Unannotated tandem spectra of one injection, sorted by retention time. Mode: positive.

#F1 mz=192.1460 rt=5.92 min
[70.9673, 7]
[77.0454, 8]
[78.0427, 9]
[78.9899, 11]
[79.0592, 20]
[91.0580, 11]
[106.0715, 27]
[106.1156, 9]
[107.0517, 17]
[107.0795, 30]
[115.0619, 8]
[117.0730, 12]
[118.0658, 11]
[120.0854, 94]
[121.0909, 19]
[122.0988, 11]
[123.0949, 11]
[133.0901, 17]
[134.1007, 100]
[136.1073, 35]
[142.0799, 9]
[148.1127, 14]
[149.1236, 10]
[151.0585, 18]
[152.0708, 9]
[164.0648, 7]
[165.0720, 22]
[165.0820, 9]

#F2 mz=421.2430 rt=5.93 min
[91.0574, 14]
[105.0752, 38]
[106.0730, 13]
[107.0792, 19]
[120.0868, 49]
[121.0946, 38]
[122.0965, 17]
[128.0355, 13]
[134.0972, 16]
[145.1100, 12]
[148.1165, 37]
[149.1215, 33]
[157.1074, 21]
[158.1004, 12]
[159.1098, 17]
[167.0770, 12]
[176.1120, 27]
[181.1018, 21]
[192.1445, 100]
[193.1590, 13]
[198.1165, 17]
[199.0805, 12]
[210.1393, 37]
[224.0359, 15]
[241.1099, 13]
[257.1454, 12]
[263.1608, 43]
[405.2616, 33]

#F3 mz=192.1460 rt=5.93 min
[66.0459, 7]
[77.0457, 13]
[91.0413, 10]
[91.0611, 24]
[93.0594, 14]
[99.1359, 11]
[105.0745, 21]
[106.0703, 36]
[107.0516, 13]
[107.0765, 22]
[108.0835, 7]
[115.0590, 17]
[119.0767, 11]
[120.0866, 86]
[121.0895, 8]
[123.1031, 11]
[133.0715, 6]
[133.0886, 6]
[134.1015, 100]
[135.0498, 14]
[144.1079, 8]
[148.1163, 23]
[151.0561, 56]
[158.0982, 13]
[165.0750, 34]
[178.0819, 13]
[179.0978, 7]
[189.0780, 9]

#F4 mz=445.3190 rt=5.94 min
[91.0577, 79]
[93.0740, 60]
[95.0888, 47]
[105.0732, 100]
[107.0907, 42]
[117.0741, 36]
[119.0899, 83]
[129.0750, 48]
[131.0885, 74]
[133.1062, 48]
[135.1188, 28]
[141.0738, 37]
[143.0904, 67]
[145.1064, 96]
[157.1059, 56]
[159.1220, 84]
[167.0919, 28]
[169.1066, 81]
[171.1199, 40]
[181.1065, 44]
[183.1206, 65]
[185.1355, 40]
[187.1502, 33]
[195.1234, 31]
[197.1391, 34]
[209.1393, 41]
[211.1511, 41]
[223.1521, 36]

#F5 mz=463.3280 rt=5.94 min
[91.0584, 44]
[93.0736, 65]
[95.0878, 31]
[105.0725, 100]
[107.0889, 63]
[109.0691, 32]
[117.0767, 36]
[119.0889, 24]
[129.0736, 40]
[131.0887, 39]
[133.1069, 83]
[143.0927, 55]
[145.1047, 78]
[146.1081, 40]
[147.1209, 45]
[155.0890, 58]
[157.1058, 49]
[159.1237, 29]
[167.0815, 34]
[168.0975, 28]
[169.1068, 76]
[171.1222, 41]
[183.1219, 66]
[195.1196, 39]
[197.1349, 60]
[209.1387, 32]
[221.1388, 31]
[225.1713, 23]

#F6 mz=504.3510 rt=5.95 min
[137.0730, 48]
[138.0765, 2]
[147.0568, 1]
[248.1079, 1]
[249.0840, 1]
[390.2704, 2]
[487.3287, 1]
[504.3502, 100]

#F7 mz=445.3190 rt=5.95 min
[81.0749, 27]
[91.0574, 78]
[93.0743, 78]
[95.0890, 33]
[105.0736, 100]
[107.0886, 37]
[117.0749, 25]
[119.0895, 54]
[128.0667, 30]
[131.0883, 60]
[133.1057, 34]
[143.0889, 63]
[145.1050, 83]
[147.1188, 24]
[155.0909, 55]
[157.1083, 55]
[159.1200, 26]
[169.1060, 36]
[171.1220, 29]
[181.1039, 31]
[183.1229, 26]
[185.1404, 27]
[195.1230, 40]
[197.1390, 29]
[209.1347, 53]
[221.1370, 36]
[223.1507, 25]
[235.1554, 26]

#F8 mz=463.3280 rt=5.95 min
[81.0709, 25]
[91.0566, 58]
[93.0733, 42]
[95.0889, 67]
[105.0749, 100]
[107.0898, 41]
[117.0746, 26]
[119.0887, 58]
[121.1056, 28]
[131.0896, 66]
[133.1054, 43]
[143.0896, 31]
[145.1065, 77]
[155.0903, 22]
[157.1032, 37]
[159.1191, 67]
[169.1055, 26]
[170.1098, 25]
[171.1241, 47]
[173.1383, 42]
[181.1071, 24]
[182.1132, 35]
[183.1245, 46]
[185.1360, 65]
[197.1383, 31]
[199.1534, 36]
[209.1365, 25]
[251.1851, 21]

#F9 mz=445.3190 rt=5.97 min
[79.0580, 29]
[81.0729, 24]
[91.0578, 51]
[93.0739, 63]
[95.0903, 50]
[105.0733, 100]
[107.0880, 43]
[109.1062, 26]
[117.0753, 42]
[119.0904, 42]
[129.0737, 38]
[131.0901, 74]
[133.1062, 36]
[142.0824, 27]
[143.0905, 60]
[145.1051, 61]
[155.0914, 28]
[156.0947, 30]
[157.1054, 40]
[169.1053, 53]
[171.1226, 27]
[183.1226, 44]
[185.1378, 36]
[195.1220, 42]
[197.1386, 49]
[199.1516, 43]
[209.1376, 30]
[221.1352, 35]

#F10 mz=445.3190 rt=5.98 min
[79.0579, 36]
[91.0580, 73]
[93.0719, 62]
[95.0894, 55]
[105.0726, 100]
[107.0886, 40]
[119.0893, 93]
[121.1036, 28]
[129.0745, 34]
[130.0809, 25]
[131.0893, 80]
[133.1051, 95]
[142.0798, 26]
[143.0889, 66]
[145.1072, 98]
[146.1132, 25]
[147.1210, 30]
[155.0895, 35]
[157.1082, 53]
[159.1217, 55]
[169.1093, 44]
[171.1220, 53]
[173.1371, 32]
[181.1067, 54]
[194.1139, 26]
[195.1212, 33]
[209.1379, 32]
[223.1501, 37]

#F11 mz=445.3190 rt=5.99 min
[91.0570, 52]
[93.0743, 46]
[95.0907, 34]
[105.0734, 100]
[107.0887, 36]
[117.0721, 29]
[119.0910, 45]
[121.1030, 18]
[131.0900, 49]
[133.1040, 34]
[143.0904, 38]
[145.1057, 63]
[147.1228, 24]
[155.0905, 28]
[157.1077, 22]
[159.1212, 32]
[169.1046, 39]
[171.1198, 42]
[173.1364, 24]
[183.1195, 49]
[185.1412, 25]
[195.1214, 28]
[197.1381, 23]
[199.1527, 21]
[209.1348, 21]
[211.1517, 19]
[223.1541, 20]
[235.1536, 16]

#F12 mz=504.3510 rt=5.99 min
[81.0753, 1]
[84.0482, 2]
[86.0979, 2]
[125.0253, 1]
[137.0727, 39]
[138.0756, 2]
[147.0583, 3]
[149.0697, 1]
[152.0313, 2]
[157.1003, 1]
[159.1269, 1]
[179.0742, 1]
[192.1449, 2]
[248.1074, 1]
[297.1461, 1]
[340.2498, 1]
[371.8360, 2]
[390.2722, 3]
[486.3311, 5]
[504.3506, 100]

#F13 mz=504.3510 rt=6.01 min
[86.0978, 4]
[95.0882, 3]
[113.0236, 2]
[135.1010, 2]
[137.0716, 41]
[138.0768, 2]
[147.0594, 5]
[148.1231, 3]
[152.0353, 2]
[160.1187, 2]
[167.1475, 2]
[169.1066, 2]
[174.1311, 3]
[191.0392, 2]
[211.1517, 3]
[213.1627, 2]
[249.0872, 3]
[256.1575, 2]
[257.1472, 4]
[267.1696, 2]
[338.1117, 2]
[390.2653, 2]
[433.2294, 3]
[444.1181, 2]
[483.2975, 2]
[486.3324, 2]
[487.3452, 2]
[504.3514, 100]

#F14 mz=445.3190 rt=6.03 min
[91.0583, 75]
[93.0740, 74]
[95.0893, 35]
[105.0737, 100]
[107.0890, 34]
[109.0703, 27]
[119.0906, 36]
[129.0743, 32]
[131.0879, 91]
[133.1043, 41]
[141.0743, 25]
[143.0904, 55]
[145.1059, 69]
[155.0911, 37]
[157.1073, 42]
[159.1220, 29]
[169.1052, 49]
[171.1196, 29]
[181.1045, 34]
[183.1214, 62]
[185.1387, 29]
[195.1238, 40]
[197.1393, 28]
[207.1216, 42]
[209.1381, 33]
[211.1540, 32]
[225.1665, 26]
[233.1401, 27]

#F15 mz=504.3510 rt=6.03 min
[84.0506, 7]
[86.1028, 7]
[133.1055, 4]
[137.0722, 74]
[149.0963, 8]
[149.1312, 7]
[169.1728, 4]
[171.1270, 4]
[175.1133, 6]
[183.0794, 5]
[185.2121, 7]
[196.0442, 8]
[197.1343, 4]
[199.1586, 4]
[199.1862, 4]
[200.1277, 4]
[201.1343, 5]
[210.1169, 6]
[245.1030, 4]
[279.2052, 6]
[330.1851, 4]
[355.0714, 8]
[389.7972, 4]
[390.1132, 6]
[407.2967, 4]
[486.3482, 4]
[487.3434, 4]
[504.3510, 100]

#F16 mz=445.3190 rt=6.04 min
[81.0740, 35]
[91.0573, 75]
[93.0734, 59]
[95.0884, 28]
[105.0728, 100]
[107.0887, 50]
[119.0887, 68]
[129.0737, 28]
[131.0892, 69]
[133.1041, 37]
[143.0892, 65]
[145.1057, 71]
[147.1218, 22]
[155.0886, 59]
[157.1041, 53]
[159.1191, 32]
[169.1071, 47]
[171.1227, 38]
[173.1342, 37]
[182.1129, 26]
[183.1207, 39]
[195.1229, 24]
[197.1359, 29]
[209.1351, 24]
[211.1497, 36]
[221.1402, 37]
[222.1447, 23]
[249.1737, 32]

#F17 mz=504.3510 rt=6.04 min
[86.1005, 29]
[105.0701, 13]
[109.1014, 10]
[137.0721, 100]
[147.0407, 9]
[158.0936, 17]
[159.1086, 15]
[178.0789, 9]
[181.1313, 11]
[184.1154, 11]
[185.1476, 15]
[192.1415, 12]
[193.0958, 13]
[199.1869, 9]
[201.1251, 12]
[225.1916, 11]
[237.1520, 10]
[239.1516, 12]
[270.9630, 9]
[282.0527, 11]
[283.8277, 10]
[298.2118, 17]
[326.0967, 11]
[360.0723, 10]
[390.0655, 10]
[390.2672, 32]
[391.2717, 11]
[504.3560, 88]

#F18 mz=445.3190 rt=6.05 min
[91.0568, 75]
[93.0734, 70]
[95.0879, 28]
[105.0734, 100]
[107.0889, 30]
[117.0736, 25]
[119.0889, 61]
[129.0716, 23]
[131.0901, 60]
[133.1045, 40]
[143.0900, 66]
[145.1051, 91]
[155.0900, 29]
[157.1078, 62]
[159.1214, 33]
[169.1068, 30]
[170.1137, 21]
[171.1220, 41]
[181.1105, 32]
[183.1212, 39]
[185.1373, 20]
[195.1211, 38]
[196.1262, 33]
[197.1356, 42]
[209.1400, 36]
[211.1538, 22]
[221.1366, 23]
[223.1494, 20]

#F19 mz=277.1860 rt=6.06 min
[91.0599, 26]
[95.0508, 17]
[105.0732, 17]
[107.0425, 14]
[123.0495, 24]
[132.9085, 65]
[133.9139, 95]
[134.9196, 20]
[138.8928, 15]
[138.9553, 10]
[141.0572, 10]
[143.0842, 22]
[148.1279, 17]
[149.9115, 70]
[151.9276, 31]
[167.9177, 19]
[173.0992, 11]
[177.9003, 25]
[179.1113, 100]
[180.1193, 35]
[189.1523, 10]
[194.1034, 12]
[202.0549, 12]
[217.1624, 28]
[219.1447, 31]
[220.1429, 16]
[235.1746, 93]
[236.1879, 27]

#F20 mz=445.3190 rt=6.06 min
[79.0577, 35]
[81.0729, 39]
[91.0583, 88]
[93.0723, 54]
[95.0895, 59]
[105.0742, 90]
[107.0894, 61]
[119.0897, 49]
[121.1025, 32]
[131.0887, 55]
[133.1042, 67]
[136.0661, 27]
[143.0903, 100]
[145.1059, 84]
[147.1219, 28]
[155.0913, 61]
[157.1064, 36]
[159.1217, 57]
[169.1058, 62]
[171.1201, 68]
[181.1074, 45]
[183.1198, 35]
[185.1381, 50]
[195.1206, 51]
[199.1548, 31]
[209.1357, 28]
[221.1359, 30]
[235.1543, 34]

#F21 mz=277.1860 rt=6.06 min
[91.0576, 8]
[95.0510, 13]
[107.0551, 8]
[117.0698, 9]
[123.0413, 19]
[128.0658, 11]
[129.0771, 7]
[131.0864, 10]
[132.9080, 21]
[133.1037, 10]
[133.9154, 49]
[134.9068, 7]
[143.0940, 7]
[147.0901, 9]
[148.1001, 8]
[149.9100, 28]
[150.9202, 21]
[151.9042, 9]
[163.0810, 7]
[165.0763, 8]
[179.1110, 100]
[195.1240, 9]
[201.0500, 11]
[205.0787, 10]
[218.9258, 13]
[219.1524, 14]
[235.1743, 73]
[236.1784, 11]

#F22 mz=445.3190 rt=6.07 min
[81.0723, 33]
[91.0553, 75]
[93.0740, 78]
[95.0885, 35]
[105.0733, 87]
[107.0892, 69]
[117.0740, 39]
[119.0880, 78]
[129.0743, 38]
[131.0887, 83]
[133.1051, 49]
[143.0894, 66]
[145.1061, 100]
[147.1205, 31]
[155.0886, 80]
[157.1056, 63]
[159.1208, 38]
[168.0948, 31]
[169.1043, 52]
[171.1234, 34]
[173.1353, 32]
[181.1062, 38]
[183.1210, 70]
[185.1371, 29]
[195.1216, 50]
[197.1363, 41]
[209.1379, 29]
[235.1505, 29]

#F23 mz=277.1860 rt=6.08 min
[91.0593, 11]
[95.0552, 8]
[103.0560, 9]
[107.0519, 10]
[123.0485, 12]
[128.0653, 8]
[129.0643, 12]
[129.0789, 7]
[132.9069, 54]
[133.9146, 43]
[136.0901, 6]
[142.0826, 7]
[149.9097, 25]
[150.9169, 48]
[151.9154, 6]
[153.9215, 19]
[163.0822, 7]
[167.9276, 7]
[177.9331, 7]
[179.1132, 100]
[195.9178, 15]
[201.0539, 12]
[218.1516, 11]
[219.1360, 7]
[219.1493, 9]
[235.1757, 52]
[236.1763, 8]
[240.9263, 6]

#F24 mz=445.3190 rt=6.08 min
[81.0721, 36]
[91.0570, 78]
[93.0734, 70]
[95.0893, 34]
[105.0728, 100]
[107.0897, 34]
[117.0737, 39]
[119.0898, 79]
[129.0732, 30]
[131.0887, 51]
[133.1057, 47]
[136.0666, 32]
[143.0903, 56]
[145.1058, 84]
[147.1173, 25]
[156.0964, 28]
[157.1062, 43]
[159.1214, 49]
[167.0891, 37]
[169.1093, 33]
[171.1221, 50]
[173.1370, 29]
[181.1036, 28]
[183.1206, 46]
[195.1209, 40]
[197.1383, 46]
[209.1377, 33]
[223.1522, 43]

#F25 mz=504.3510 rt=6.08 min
[86.1032, 1]
[110.0835, 2]
[137.0729, 73]
[138.0753, 5]
[147.0562, 2]
[222.0608, 2]
[249.0881, 2]
[390.2758, 2]
[486.3406, 2]
[504.3505, 100]

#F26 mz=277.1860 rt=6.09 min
[105.0721, 14]
[107.0539, 16]
[117.0702, 11]
[123.0498, 14]
[128.0619, 10]
[130.0736, 12]
[131.0843, 10]
[132.9079, 72]
[133.9173, 50]
[149.9121, 31]
[150.9179, 37]
[151.9248, 33]
[156.9056, 16]
[161.0997, 21]
[163.0753, 10]
[167.9214, 44]
[174.9140, 11]
[177.9146, 15]
[179.1109, 100]
[180.1166, 12]
[180.9235, 21]
[189.1338, 16]
[195.9188, 12]
[201.0557, 11]
[216.9398, 12]
[217.1668, 12]
[219.1490, 10]
[235.1750, 98]

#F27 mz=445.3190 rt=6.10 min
[79.0566, 21]
[91.0575, 54]
[93.0728, 61]
[95.0890, 48]
[105.0727, 100]
[107.0894, 31]
[117.0730, 42]
[119.0871, 54]
[128.0662, 20]
[129.0747, 32]
[131.0890, 53]
[133.1033, 40]
[136.0658, 79]
[143.0914, 46]
[145.1059, 88]
[147.1197, 25]
[155.0897, 31]
[157.1056, 49]
[159.1223, 36]
[169.1054, 48]
[171.1216, 41]
[181.1084, 23]
[185.1348, 30]
[195.1214, 27]
[197.1373, 25]
[198.1412, 20]
[209.1406, 21]
[249.1664, 22]

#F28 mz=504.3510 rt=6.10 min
[137.0726, 93]
[138.0756, 5]
[147.0583, 2]
[390.2682, 3]
[486.3457, 4]
[504.3509, 100]

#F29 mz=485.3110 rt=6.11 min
[70.0686, 22]
[71.0734, 31]
[81.0720, 29]
[84.0492, 23]
[98.0608, 24]
[102.0587, 48]
[115.0912, 100]
[116.0922, 71]
[117.0833, 16]
[117.1370, 22]
[121.0303, 14]
[143.0925, 15]
[162.0991, 14]
[167.0906, 17]
[181.1015, 20]
[188.1169, 28]
[192.1393, 22]
[195.1311, 24]
[249.0097, 22]
[278.1849, 24]
[286.9668, 14]
[306.1212, 25]
[309.1897, 16]
[345.0379, 14]
[348.0367, 14]
[380.7861, 15]
[384.1817, 18]
[436.4732, 16]

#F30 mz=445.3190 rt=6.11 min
[81.0724, 25]
[91.0584, 50]
[93.0733, 54]
[95.0894, 51]
[105.0729, 100]
[107.0885, 28]
[117.0715, 22]
[119.0891, 51]
[121.1038, 28]
[131.0885, 60]
[133.1047, 40]
[136.0666, 52]
[143.0894, 38]
[145.1056, 96]
[147.1186, 30]
[155.0892, 33]
[157.1047, 21]
[159.1237, 24]
[169.1059, 41]
[171.1232, 33]
[173.1363, 35]
[181.1073, 26]
[183.1214, 39]
[185.1367, 36]
[199.1532, 25]
[209.1379, 23]
[211.1544, 28]
[223.1521, 27]

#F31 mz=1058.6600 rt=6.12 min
[391.2741, 1]
[463.2672, 2]
[481.2645, 1]
[594.3600, 3]
[707.4420, 6]
[708.4523, 2]
[742.4838, 3]
[743.4788, 1]
[814.4730, 4]
[815.4695, 1]
[816.4707, 1]
[832.4866, 2]
[833.4716, 1]
[945.5616, 4]
[946.5594, 3]
[947.5767, 1]
[1058.6547, 100]

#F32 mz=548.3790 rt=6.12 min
[77.0891, 1]
[93.0705, 1]
[98.0665, 1]
[121.0629, 1]
[137.0728, 25]
[138.0770, 2]
[147.0565, 1]
[153.1000, 1]
[161.9914, 1]
[167.1230, 1]
[181.1363, 3]
[192.1372, 1]
[194.0467, 1]
[248.1109, 2]
[249.0970, 1]
[266.1208, 1]
[290.1190, 3]
[291.1215, 1]
[308.1306, 10]
[309.1365, 1]
[322.1375, 1]
[373.7385, 1]
[406.2991, 2]
[434.2951, 4]
[450.2157, 1]
[512.3608, 1]
[530.3567, 1]
[548.3774, 100]

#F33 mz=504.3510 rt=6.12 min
[137.0731, 88]
[138.0762, 5]
[248.1012, 3]
[390.2685, 4]
[486.3416, 3]
[504.3506, 100]

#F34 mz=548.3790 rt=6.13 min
[137.0727, 33]
[138.0743, 1]
[147.0553, 2]
[181.1371, 2]
[248.1040, 2]
[249.0948, 1]
[266.1160, 2]
[290.1171, 5]
[308.1287, 9]
[309.1373, 1]
[406.3008, 3]
[407.3006, 1]
[434.3027, 4]
[435.2983, 1]
[548.3779, 100]

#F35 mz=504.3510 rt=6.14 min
[137.0730, 50]
[138.0745, 2]
[147.0565, 2]
[248.1008, 2]
[390.2717, 2]
[486.3401, 4]
[487.3452, 1]
[504.3478, 100]

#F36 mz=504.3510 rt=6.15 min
[137.0729, 77]
[138.0737, 5]
[147.0592, 2]
[362.2731, 3]
[390.2719, 3]
[486.3398, 3]
[504.3505, 100]

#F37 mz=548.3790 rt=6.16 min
[137.0728, 21]
[138.0771, 1]
[153.1382, 1]
[181.1402, 1]
[194.0480, 1]
[248.1105, 2]
[266.1190, 1]
[290.1164, 6]
[291.1169, 1]
[308.1281, 14]
[309.1314, 1]
[406.3012, 2]
[407.3025, 1]
[434.2928, 4]
[451.3177, 1]
[512.3538, 1]
[530.3757, 1]
[548.3761, 100]

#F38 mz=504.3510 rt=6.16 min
[110.0755, 2]
[137.0719, 92]
[138.0781, 6]
[390.2674, 4]
[486.3296, 7]
[504.3520, 100]

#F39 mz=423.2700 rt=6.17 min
[70.0680, 3]
[91.0537, 3]
[95.0854, 6]
[147.1098, 5]
[149.1221, 5]
[186.0916, 3]
[192.1431, 14]
[193.1492, 4]
[214.1283, 5]
[218.1618, 18]
[238.1506, 4]
[240.1445, 3]
[263.1606, 47]
[264.1623, 18]
[291.1947, 4]
[293.1696, 15]
[308.2032, 4]
[309.2078, 4]
[319.1845, 9]
[334.2177, 6]
[335.2176, 6]
[336.2285, 5]
[379.2445, 31]
[380.2467, 6]
[387.2530, 6]
[405.2606, 100]
[406.2639, 29]
[423.2698, 3]

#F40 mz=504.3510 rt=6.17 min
[137.0727, 96]
[138.0759, 7]
[147.0561, 2]
[181.1421, 3]
[185.1206, 2]
[249.0867, 2]
[266.1193, 4]
[390.2647, 4]
[391.2830, 3]
[486.3337, 2]
[504.3499, 100]

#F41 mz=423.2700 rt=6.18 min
[84.0816, 5]
[105.0715, 4]
[117.0675, 4]
[126.0939, 5]
[186.0910, 5]
[192.1473, 8]
[193.1478, 6]
[214.1251, 4]
[215.1312, 4]
[218.1649, 20]
[240.1397, 6]
[263.1602, 44]
[264.1642, 11]
[266.1858, 4]
[293.1656, 21]
[294.1703, 10]
[308.1885, 4]
[309.2021, 5]
[319.1870, 12]
[333.2021, 7]
[335.2134, 5]
[379.2452, 28]
[380.2463, 13]
[387.2478, 5]
[389.3253, 5]
[405.2610, 100]
[406.2618, 35]
[423.2661, 7]

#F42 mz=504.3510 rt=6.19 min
[86.0981, 3]
[99.0466, 3]
[106.0735, 2]
[108.0461, 2]
[108.0841, 2]
[117.0777, 4]
[119.0949, 5]
[131.0910, 2]
[137.0720, 100]
[141.0678, 5]
[144.0889, 4]
[157.1084, 2]
[181.1399, 3]
[202.1219, 12]
[249.1046, 3]
[249.1708, 2]
[299.6916, 2]
[330.1823, 3]
[362.2737, 2]
[394.0711, 2]
[423.2948, 2]
[426.8077, 3]
[486.3420, 2]
[504.3488, 89]

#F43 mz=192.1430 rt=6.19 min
[77.0387, 16]
[78.9882, 19]
[79.0590, 7]
[105.0753, 10]
[106.0680, 29]
[107.0542, 32]
[107.0742, 11]
[108.0847, 18]
[110.9576, 8]
[117.0742, 17]
[119.0776, 14]
[120.0848, 68]
[121.0902, 43]
[122.0986, 15]
[132.0797, 22]
[132.0929, 7]
[133.0977, 8]
[134.1007, 100]
[135.1082, 8]
[143.1366, 7]
[148.1197, 17]
[151.0539, 16]
[164.0603, 10]
[165.0766, 15]
[168.8133, 7]
[178.0761, 12]
[179.0786, 7]
[179.0878, 22]

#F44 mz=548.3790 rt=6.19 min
[80.0630, 1]
[84.0465, 1]
[121.0836, 1]
[128.0565, 1]
[137.0726, 27]
[138.0751, 1]
[147.0590, 1]
[159.1266, 1]
[181.1385, 1]
[248.1111, 2]
[249.1024, 3]
[259.1003, 1]
[266.1231, 1]
[290.1182, 5]
[303.1550, 1]
[304.1336, 1]
[308.1279, 11]
[309.1357, 1]
[322.1394, 1]
[406.3057, 3]
[407.3054, 1]
[419.3360, 1]
[428.2390, 1]
[434.2886, 1]
[434.3094, 3]
[437.2025, 1]
[530.3621, 1]
[548.3773, 100]

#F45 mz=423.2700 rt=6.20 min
[131.0363, 3]
[149.1224, 6]
[172.1152, 3]
[188.1090, 6]
[192.1511, 4]
[214.1207, 9]
[218.1553, 7]
[219.1689, 5]
[238.1515, 3]
[251.1609, 4]
[263.1568, 39]
[264.1562, 7]
[267.1860, 3]
[293.1719, 11]
[294.1643, 4]
[308.1891, 3]
[310.2020, 5]
[319.1883, 4]
[320.1834, 4]
[330.8272, 3]
[333.2008, 4]
[334.2122, 6]
[347.2243, 3]
[379.2421, 25]
[387.2430, 6]
[405.2579, 100]
[406.2629, 21]
[407.2743, 3]

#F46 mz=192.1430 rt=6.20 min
[72.9417, 9]
[78.9883, 26]
[79.9840, 7]
[80.0524, 7]
[89.0410, 17]
[91.0554, 18]
[91.0639, 7]
[94.0677, 10]
[106.0699, 39]
[107.0541, 44]
[107.0746, 13]
[108.0847, 10]
[118.0685, 22]
[119.0757, 26]
[120.0846, 64]
[121.0832, 8]
[121.0914, 32]
[122.1049, 14]
[134.1009, 100]
[135.0473, 15]
[135.1029, 12]
[138.0551, 6]
[148.1127, 31]
[152.0573, 9]
[158.0990, 17]
[165.0750, 33]
[176.0746, 8]
[189.0732, 14]

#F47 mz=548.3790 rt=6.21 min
[137.0725, 25]
[138.0764, 1]
[147.0558, 2]
[157.0677, 1]
[164.1124, 1]
[181.1396, 1]
[194.0493, 1]
[223.1385, 1]
[231.0529, 1]
[248.1053, 1]
[266.1194, 2]
[280.1362, 1]
[290.1181, 5]
[291.1247, 1]
[308.1256, 13]
[309.1207, 1]
[309.1327, 1]
[310.1293, 1]
[322.1501, 1]
[391.4705, 1]
[406.2947, 4]
[409.2663, 1]
[434.2962, 6]
[487.1511, 1]
[502.1036, 1]
[530.3611, 1]
[532.3818, 1]
[548.3755, 100]

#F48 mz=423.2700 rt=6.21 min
[107.0893, 6]
[144.0833, 5]
[146.0998, 5]
[175.1376, 10]
[192.1466, 18]
[197.1467, 9]
[200.1503, 5]
[214.1270, 15]
[218.1634, 24]
[237.1399, 6]
[238.1651, 7]
[243.2113, 9]
[251.1612, 19]
[263.1579, 50]
[265.1727, 8]
[267.1952, 10]
[291.1902, 9]
[293.1664, 15]
[309.1935, 9]
[319.1813, 6]
[333.2026, 9]
[334.2083, 11]
[353.2282, 7]
[379.2406, 44]
[380.2458, 6]
[387.2449, 9]
[405.2597, 100]
[406.2703, 16]

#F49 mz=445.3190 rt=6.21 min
[91.0583, 41]
[93.0723, 48]
[95.0896, 32]
[105.0735, 100]
[107.0882, 34]
[117.0720, 32]
[119.0910, 45]
[121.1041, 18]
[128.0664, 18]
[129.0721, 30]
[131.0904, 70]
[133.1064, 36]
[143.0887, 40]
[145.1052, 64]
[155.0908, 35]
[157.1030, 24]
[159.1182, 22]
[169.1049, 38]
[171.1192, 37]
[181.1075, 26]
[183.1211, 19]
[185.1376, 31]
[195.1204, 33]
[197.1380, 21]
[199.1526, 20]
[209.1408, 22]
[223.1538, 32]
[237.1709, 23]

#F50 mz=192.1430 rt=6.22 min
[78.9894, 34]
[79.0547, 16]
[79.9867, 6]
[80.0535, 6]
[92.0549, 10]
[93.0593, 8]
[94.0735, 12]
[105.0665, 19]
[106.0694, 58]
[107.0520, 28]
[107.0792, 22]
[108.0857, 9]
[115.0575, 6]
[118.0669, 8]
[119.0744, 12]
[120.0854, 50]
[121.0907, 42]
[122.0959, 21]
[125.0955, 8]
[134.1007, 100]
[135.0421, 8]
[148.1158, 44]
[150.1600, 6]
[163.0578, 8]
[163.1004, 6]
[165.0731, 15]
[167.0867, 17]
[189.0701, 16]

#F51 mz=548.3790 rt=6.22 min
[96.0871, 1]
[122.0642, 1]
[137.0727, 38]
[138.0740, 2]
[147.0602, 1]
[156.0972, 1]
[194.0482, 1]
[210.1962, 1]
[248.1052, 3]
[266.1207, 1]
[290.1239, 3]
[308.1273, 5]
[309.2456, 1]
[402.0845, 1]
[402.1136, 1]
[406.3073, 4]
[434.2929, 4]
[435.2992, 1]
[489.8541, 1]
[548.3767, 100]
